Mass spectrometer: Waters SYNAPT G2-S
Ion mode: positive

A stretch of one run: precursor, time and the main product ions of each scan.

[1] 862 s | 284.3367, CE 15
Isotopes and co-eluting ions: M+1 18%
TOP [>50%]: [284.337]
HIGH [15-50%]: [154.090,173.110,175.963,237.813]
MID [4-15%]: [59.931,66.917,111.934,124.105,135.121,159.118,161.073,166.122,186.137,187.094,195.122,219.261,221.267,227.209,238.116,240.242,245.119,253.271,254.085,266.111]

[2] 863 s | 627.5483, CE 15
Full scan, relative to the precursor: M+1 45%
TOP [>50%]: [627.548]
HIGH [15-50%]: [341.313]
MID [4-15%]: [91.057,95.088,342.316]
LOW [<4%]: [81.072,105.073,109.105,119.089,131.088,133.104,147.120,203.184,269.233]

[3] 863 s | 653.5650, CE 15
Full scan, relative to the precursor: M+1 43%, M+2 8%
TOP [>50%]: [653.564]
MID [4-15%]: [91.057,92.060,93.073,105.072,118.079,137.051,145.102,168.099,169.163,192.049,205.167,209.046,343.753,345.290,359.055,454.747,583.120,602.241]
LOW [<4%]: [51.946,81.073,119.088,121.069,148.909,155.089,155.814,181.105,212.159,214.171,341.100,356.273,398.315,399.317,443.260,638.974,649.074]

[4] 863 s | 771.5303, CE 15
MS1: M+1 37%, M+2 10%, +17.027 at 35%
TOP [>50%]: [195.008,771.521,771.536]
HIGH [15-50%]: [599.515,660.596]
MID [4-15%]: [81.072,120.092,129.097,176.998,184.080,190.842,195.043,197.008,256.261,305.223,313.276,460.396,487.233,492.351,503.389,513.109,515.285,565.384,577.529,577.545,578.536,578.545,578.583,611.375,612.166,627.548,676.484,688.796,722.734,724.561,748.201]

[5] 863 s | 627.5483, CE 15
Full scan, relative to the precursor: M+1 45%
TOP [>50%]: [627.548]
HIGH [15-50%]: [341.313]
MID [4-15%]: [91.056,105.072,133.105,203.184,342.316]
LOW [<4%]: [81.072,93.073,95.088,109.104,119.088,131.089,145.105,157.105,269.232,395.323]

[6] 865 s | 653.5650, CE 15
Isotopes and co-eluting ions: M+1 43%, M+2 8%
TOP [>50%]: [653.566]
HIGH [15-50%]: [117.072,129.072,131.091]
MID [4-15%]: [86.073,91.056,92.058,95.088,105.072,117.075,123.123,132.096,134.106,143.090,145.106,170.115,177.112,195.071,217.112,224.964,225.050,229.196,253.277,293.289,306.760,341.104,356.359,386.345,421.161,438.232,441.199,467.389,468.383,479.344,493.387,635.459]

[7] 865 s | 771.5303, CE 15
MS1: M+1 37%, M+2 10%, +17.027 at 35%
TOP [>50%]: [771.532]
HIGH [15-50%]: [195.005,196.011,599.517]
MID [4-15%]: [170.148,176.996,188.172,195.012,236.127,259.210,265.252,289.261,443.294,489.359,493.401,518.313,523.148,577.531,578.537,586.326,588.283,594.590,597.490,599.371,599.396,599.943,600.512,603.200,636.974,667.024,734.426,755.417]
LOW [<4%]: [265.154,271.176,383.288,757.596]

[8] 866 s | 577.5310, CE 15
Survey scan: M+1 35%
TOP [>50%]: [577.532]
MID [4-15%]: [109.104]
LOW [<4%]: [59.051,67.056,69.072,79.058,81.072,93.072,95.088,97.104,107.085,121.105,129.073,135.119,149.136,163.153,167.146,212.182,237.250,264.761,265.260,266.260,308.304,313.282,341.098,344.938,391.372,458.747,469.997,471.788,497.369,499.992,531.943,535.224,571.541,572.343]

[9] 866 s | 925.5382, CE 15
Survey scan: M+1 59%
TOP [>50%]: [925.534]
MID [4-15%]: [264.275,298.999,343.203,675.212,762.679]
LOW [<4%]: [67.054,131.090,134.106,186.143,199.176,250.276,300.995,302.969,341.318,343.195,351.213,351.222,393.752,399.231,455.310,473.524,525.652,548.471,577.540,585.240,602.589,650.527,665.501,671.502,813.763,823.741,855.187,887.768,909.667,923.581]

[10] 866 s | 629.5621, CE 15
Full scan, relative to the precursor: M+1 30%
TOP [>50%]: [629.562]
MID [4-15%]: [341.312,342.316]
LOW [<4%]: [79.056,81.072,91.058,93.070,95.088,103.057,105.073,106.075,107.088,108.091,109.104,117.073,119.088,119.091,131.087,131.116,133.103,135.121,146.108,147.121,172.125,173.137,204.187,233.223,264.273,267.273,269.281,343.324,345.290,357.243,395.329,396.328,468.382]

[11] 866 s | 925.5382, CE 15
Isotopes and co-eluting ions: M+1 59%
TOP [>50%]: [925.539]
MID [4-15%]: [266.284,298.995,299.003,341.309,479.202,481.433,645.474,671.499,753.650,820.867,920.072]
LOW [<4%]: [200.966,203.179,227.129,266.264,285.007,285.284,311.166,343.194,343.202,455.444,600.586,614.385,666.488,684.386,738.451,758.440,819.806,827.178,845.423,858.167,874.863,906.477,920.828,923.449]

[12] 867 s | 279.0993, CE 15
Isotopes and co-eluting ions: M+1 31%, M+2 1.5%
TOP [>50%]: [201.052]
HIGH [15-50%]: [154.080,201.048]
MID [4-15%]: [50.046,53.000,59.984,82.963,84.929,91.077,92.970,103.008,118.879,128.066,129.024,133.024,138.962,160.977,161.190,163.068,165.167,169.813,170.138,171.036,173.055,193.113,201.178,202.056,209.251,223.115,235.826,236.068,236.240,245.794,267.916,269.270,275.837]

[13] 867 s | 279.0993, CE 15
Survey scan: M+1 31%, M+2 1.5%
TOP [>50%]: [201.052,279.098]
MID [4-15%]: [107.094,119.878,121.106,133.027,138.055,153.076,154.078,160.119,173.057,199.039,202.056,223.150,253.869,262.260]

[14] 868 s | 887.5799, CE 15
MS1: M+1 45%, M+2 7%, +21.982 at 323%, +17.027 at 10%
TOP [>50%]: [341.315,627.546]
HIGH [15-50%]: [77.879,108.071,203.186,214.118,283.025,287.244,307.755,331.839,341.306,342.305,373.927,628.555,629.555,633.982,639.093,786.919,798.859,852.452,859.570,887.589]
MID [4-15%]: [150.124,198.069,203.971,214.799,287.152,342.317,469.240,483.079,527.964,566.347,608.610,659.280,699.960,774.604]

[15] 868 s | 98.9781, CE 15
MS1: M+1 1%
TOP [>50%]: [52.870,76.113,84.009,95.927]
HIGH [15-50%]: [55.572,59.749,73.172,76.717,85.361,85.937]

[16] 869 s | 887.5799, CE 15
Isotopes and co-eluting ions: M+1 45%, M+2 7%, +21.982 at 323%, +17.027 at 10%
TOP [>50%]: [341.314,627.548,628.551]
HIGH [15-50%]: [193.827,269.231,341.306,369.307,395.332,425.061,606.492,626.536,628.539,629.559,787.768]
MID [4-15%]: [171.121,185.138,245.236,283.021,361.284,399.281,427.146,435.351,443.115,568.001,603.544,605.549,627.316,631.572,728.206,760.667,793.068,816.680,827.205,838.881,863.824,887.582]

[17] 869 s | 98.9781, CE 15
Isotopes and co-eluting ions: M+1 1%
TOP [>50%]: [53.528,64.028,66.033]
HIGH [15-50%]: [80.179]

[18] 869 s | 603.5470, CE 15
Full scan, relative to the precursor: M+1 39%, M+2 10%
TOP [>50%]: [603.548]
MID [4-15%]: [196.239]
LOW [<4%]: [66.084,81.071,85.104,95.085,95.089,107.902,109.101,117.974,149.052,181.226,193.137,231.126,232.072,236.895,263.239,263.244,264.280,265.280,286.771,321.289,323.088,348.810,353.397,364.227,369.387,405.875,434.362,479.472,524.351,526.701,540.178,540.923,590.275,598.422]

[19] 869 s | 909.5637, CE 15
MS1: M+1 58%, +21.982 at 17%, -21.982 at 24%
TOP [>50%]: [283.025,909.564]
HIGH [15-50%]: [649.536]
MID [4-15%]: [203.056,627.545,649.519,650.534]
LOW [<4%]: [341.312,785.994,891.743]

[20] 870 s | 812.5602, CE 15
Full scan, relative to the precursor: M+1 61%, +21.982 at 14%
TOP [>50%]: [627.548]
HIGH [15-50%]: [341.317,628.555,630.567]
MID [4-15%]: [341.305,342.320,629.553,629.570,796.627]

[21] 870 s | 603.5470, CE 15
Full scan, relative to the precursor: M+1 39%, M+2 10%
TOP [>50%]: [603.547]
MID [4-15%]: [81.072,121.103,295.098]
LOW [<4%]: [67.056,82.072,83.088,91.056,95.088,97.104,107.089,109.105,123.120,134.109,147.119,163.153,236.243,252.280,255.217,261.030,262.263,264.271,264.277,265.288,270.105,308.177,317.074,332.877,452.229,477.027,514.198,550.255,563.181,564.387,569.327,576.378]

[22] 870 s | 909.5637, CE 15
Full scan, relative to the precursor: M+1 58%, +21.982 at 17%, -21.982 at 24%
TOP [>50%]: [283.025,909.558]
HIGH [15-50%]: [649.531,650.532]
MID [4-15%]: [341.313,519.352,627.553,628.548]

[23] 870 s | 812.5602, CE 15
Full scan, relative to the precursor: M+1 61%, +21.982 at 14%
TOP [>50%]: [627.549]
HIGH [15-50%]: [341.311,628.553,629.564]
MID [4-15%]: [97.104,342.317,343.322,343.708,374.279,630.554,630.568,812.563]

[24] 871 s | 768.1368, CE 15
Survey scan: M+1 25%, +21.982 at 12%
TOP [>50%]: [261.133]
HIGH [15-50%]: [262.137]
MID [4-15%]: [71.029,136.063,136.066,180.792,267.882,284.827,333.342,362.430,428.044,429.043,565.627,566.892,579.419,580.439,580.958,637.804,687.973,768.143]

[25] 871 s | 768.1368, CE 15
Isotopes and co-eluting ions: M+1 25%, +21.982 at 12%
TOP [>50%]: [261.132]
HIGH [15-50%]: [262.137,428.046,768.141]
MID [4-15%]: [132.049,136.062,136.067,142.092,184.101,195.006,243.124,262.129,312.056,330.067,336.143,410.036,428.060,481.303,578.532,607.583]

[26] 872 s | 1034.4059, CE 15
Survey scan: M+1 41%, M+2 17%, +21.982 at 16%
TOP [>50%]: [527.400,1034.395]
HIGH [15-50%]: [425.328,428.046,528.403,1011.104,1026.917,1034.417]
MID [4-15%]: [55.053,126.028,153.874,159.062,187.810,288.148,320.388,520.011,528.391,529.399,571.852,621.790,649.395,688.970,741.510,755.009,792.517,796.402,816.361,856.038,876.939,919.112,930.965,934.640,942.262,950.879,968.923,969.004]

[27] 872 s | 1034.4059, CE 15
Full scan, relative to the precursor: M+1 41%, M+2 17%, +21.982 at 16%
TOP [>50%]: [527.399,1034.410]
HIGH [15-50%]: [425.329,528.402]
MID [4-15%]: [99.058,136.066,261.130,370.105,393.057,410.030,428.047,429.044,430.204,458.247,505.371,529.384,593.069,641.672,643.804,789.781,794.754,795.458,831.871,897.111,906.852,922.505,976.560,977.539,1013.903,1023.676,1024.788]

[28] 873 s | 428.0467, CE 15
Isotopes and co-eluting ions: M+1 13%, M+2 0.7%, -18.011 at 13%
TOP [>50%]: [85.933,136.067]
HIGH [15-50%]: [52.918,59.033,77.965,85.051,86.063,87.030,87.109,92.069,97.071,102.113,110.854,110.924,113.938,146.120,194.889,225.060,247.253,252.902,255.746,258.757,266.170,289.225,290.240,298.956,313.093,355.761,376.693,387.310,406.739]
MID [4-15%]: [62.082,89.950,119.965,368.223,374.203]

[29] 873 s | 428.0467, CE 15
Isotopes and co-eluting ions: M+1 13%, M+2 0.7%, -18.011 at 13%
TOP [>50%]: [136.064,235.262]
HIGH [15-50%]: [184.079,224.170,239.092,241.087,257.156,260.910,294.955,316.935,326.273,326.280,329.158,357.967,363.287,380.209,410.386,416.355,417.036,428.041]
MID [4-15%]: [62.093,98.984,182.889,197.089,240.076,255.889,257.128,294.279,295.183,308.154,310.378,320.104,328.218,352.311,357.300,382.217]

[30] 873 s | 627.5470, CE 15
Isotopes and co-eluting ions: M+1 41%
TOP [>50%]: [341.312,627.548]
MID [4-15%]: [51.011,68.954,91.057,93.072,95.088,105.072,111.011,114.084,131.087,133.105,145.104,151.011,342.315,395.325]
LOW [<4%]: [58.902,81.071,86.988,121.104,133.101,183.879,218.101,258.044,264.246,271.199,304.003,433.256,456.323,463.382,515.175,566.238,574.690,576.884,586.022,623.995]

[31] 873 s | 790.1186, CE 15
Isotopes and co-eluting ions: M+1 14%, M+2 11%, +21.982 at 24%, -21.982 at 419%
TOP [>50%]: [261.133,790.121]
HIGH [15-50%]: [312.056,330.065,381.094,382.096]
MID [4-15%]: [71.074,132.054,142.090,159.062,169.008,175.058,249.782,262.138,263.127,283.116,296.959,314.972,334.032,334.042,363.084,364.085,383.096,432.014,440.752,450.015,450.030,540.268,604.548,624.308,647.725,694.716,716.614,733.392,761.548,776.415]

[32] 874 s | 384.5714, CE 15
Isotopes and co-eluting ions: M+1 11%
TOP [>50%]: [136.065]
MID [4-15%]: [72.045,88.024,98.987,103.899,119.039,125.076,137.062,142.091,158.029,170.878,172.139,176.997,235.013,246.907,296.165,296.958,312.057,330.184,330.256,344.194,369.159]

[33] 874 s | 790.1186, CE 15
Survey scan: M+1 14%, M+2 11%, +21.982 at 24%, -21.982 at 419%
TOP [>50%]: [261.133]
HIGH [15-50%]: [330.071,363.084,381.096,450.028,790.112,790.126]
MID [4-15%]: [88.025,136.068,159.063,200.936,205.024,205.030,243.122,262.137,262.143,283.116,312.054,312.060,314.974,330.064,331.074,334.043,352.046,355.132,356.232,378.823,382.094,432.023,433.018,450.038,604.543,636.083,661.398,741.028,760.680]

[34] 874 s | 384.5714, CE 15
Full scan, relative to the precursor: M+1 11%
TOP [>50%]: [136.066]
HIGH [15-50%]: [261.133,283.283]
MID [4-15%]: [72.046,113.061,119.039,130.037,137.066,142.088,187.146,232.088,262.137,330.064,367.221]

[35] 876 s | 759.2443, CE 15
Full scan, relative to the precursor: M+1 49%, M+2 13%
TOP [>50%]: [115.926,120.956,247.891,380.127,712.168]
HIGH [15-50%]: [50.948,53.067,57.040,59.970,64.000,67.019,74.084,81.029,83.871,84.897,91.114,99.032,106.098,110.072,111.877,113.974,116.873,117.077,124.051,138.060,141.837,142.908,160.962,163.829,204.091,251.990,307.016,366.682,452.504,582.284,726.434]

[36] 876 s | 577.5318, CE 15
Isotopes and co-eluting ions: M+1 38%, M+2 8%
TOP [>50%]: [73.103,554.153,577.536]
HIGH [15-50%]: [119.866,186.943,312.185,318.319,320.889,339.306,364.277,371.407,378.139,385.251,437.840,453.769,501.046,556.235]
MID [4-15%]: [137.100,155.086,217.088,274.052,304.692,314.149,350.234,365.100,371.456,381.438,391.255,405.236,419.443,441.130,477.790,535.991,549.293,550.675,566.990]

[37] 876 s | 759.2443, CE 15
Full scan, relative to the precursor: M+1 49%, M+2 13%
TOP [>50%]: [138.058,186.082,380.123]
HIGH [15-50%]: [126.057,144.065,144.070,168.070,204.090,204.095,384.862,451.166,465.403,670.711,759.250]
MID [4-15%]: [69.035,84.046,130.108,150.175,159.096,205.093,246.207,277.327,343.203,391.810,416.275,426.946,439.216,502.228,539.724,578.656,591.306,607.928,635.777,640.349,686.482,727.499]

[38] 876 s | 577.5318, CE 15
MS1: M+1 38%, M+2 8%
TOP [>50%]: [577.533]
HIGH [15-50%]: [93.074,194.125,235.099,362.944,366.989,460.500,515.994,522.363,575.543]
MID [4-15%]: [67.056,83.086,91.057,137.152,170.065,182.213,184.113,192.045,211.061,255.271,263.124,290.215,325.176,325.216,340.193,359.249,360.124,379.182,392.002,399.127,420.276,452.267,463.227,558.412,559.375,571.497]

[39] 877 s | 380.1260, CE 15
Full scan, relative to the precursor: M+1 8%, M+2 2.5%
TOP [>50%]: [51.964,56.976,58.952,64.041,67.964,77.978,85.948,101.024,115.122,124.952,125.034,125.146,129.116,141.866,159.000,182.227,197.253,289.914,363.088,365.758]
HIGH [15-50%]: [60.975,62.949,79.069,86.976,96.998,129.167,141.171,146.962,160.927,165.842,181.835,215.017,265.127,289.291,366.696,370.761]

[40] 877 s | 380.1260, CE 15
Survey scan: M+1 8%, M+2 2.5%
TOP [>50%]: [84.049,126.060,138.058,144.070,192.955,267.199,268.759,358.924]
HIGH [15-50%]: [69.033,74.062,83.080,85.068,92.922,97.030,107.964,113.027,114.040,115.001,137.140,150.059,163.109,179.854,186.081,203.135,264.314,265.792,267.716,280.238,291.866,295.725,297.739,304.867,318.117,326.387,350.384,362.201]
